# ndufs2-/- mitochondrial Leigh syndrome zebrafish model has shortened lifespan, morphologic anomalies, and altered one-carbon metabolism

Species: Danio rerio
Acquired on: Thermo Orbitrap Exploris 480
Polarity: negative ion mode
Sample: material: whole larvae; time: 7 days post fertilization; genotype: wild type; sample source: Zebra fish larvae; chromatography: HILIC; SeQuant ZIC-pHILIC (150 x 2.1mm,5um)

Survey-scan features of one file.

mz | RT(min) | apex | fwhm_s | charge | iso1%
205.036 | 10.74 | 1.7e6 | 10 | 1 | 6
189.041 | 10.74 | 1.4e6 | 6 | 1 | 7
272.884 | 10.74 | 1.4e6 | 7 | - | -
129.020 | 10.74 | 1.1e6 | 13 | - | -
85.030 | 10.74 | 3.3e5 | 14 | - | -
116.929 | 10.79 | 1.6e6 | 11 | - | -
262.057 | 10.79 | 6.1e5 | 12 | - | -
244.047 | 10.79 | 2.0e5 | 14 | - | -
292.014 | 10.79 | 1.0e5 | 10 | - | -
175.025 | 10.81 | 1.5e6 | 4 | - | -
157.015 | 10.84 | 6.0e5 | 4 | - | -
267.019 | 10.84 | 3.2e5 | 12 | - | -
286.913 | 10.84 | 1.7e5 | 14 | - | -
226.997 | 10.84 | 1.6e5 | 20 | - | -
327.182 | 10.84 | 1.0e5 | 34 | - | -
248.974 | 10.86 | 1.6e6 | 13 | - | -
89.025 | 10.86 | 1.6e6 | 9 | - | -
217.036 | 10.86 | 8.2e5 | 10 | 1 | 10
208.935 | 10.86 | 6.8e5 | 19 | - | -
232.925 | 10.86 | 2.9e5 | 17 | - | -
360.971 | 10.86 | 2.8e5 | 16 | - | -
235.954 | 10.86 | 1.7e5 | 16 | - | -
277.026 | 10.86 | 1.1e5 | 10 | - | -
157.015 | 10.89 | 1.0e6 | 7 | - | -
210.932 | 10.89 | 2.7e5 | 20 | - | -
251.020 | 10.89 | 1.1e5 | 10 | - | -
176.029 | 10.91 | 3.8e5 | 10 | - | -
178.973 | 10.91 | 2.9e5 | 109 | - | -
194.947 | 10.91 | 1.3e5 | 47 | - | -
239.872 | 10.93 | 2.5e5 | 10 | - | -
233.031 | 10.93 | 1.2e5 | 42 | - | -
159.894 | 10.93 | 1.0e5 | 17 | - | -
376.945 | 10.93 | 1.0e5 | 19 | - | -
240.871 | 10.96 | 6.0e5 | 11 | - | -
238.871 | 10.96 | 4.1e5 | 10 | - | -
237.872 | 10.96 | 3.9e5 | 10 | - | -
234.873 | 10.96 | 3.6e5 | 10 | - | -
236.871 | 10.96 | 2.1e5 | 11 | - | -
208.065 | 10.96 | 1.7e5 | 29 | - | -
162.894 | 10.96 | 1.7e5 | 14 | - | -
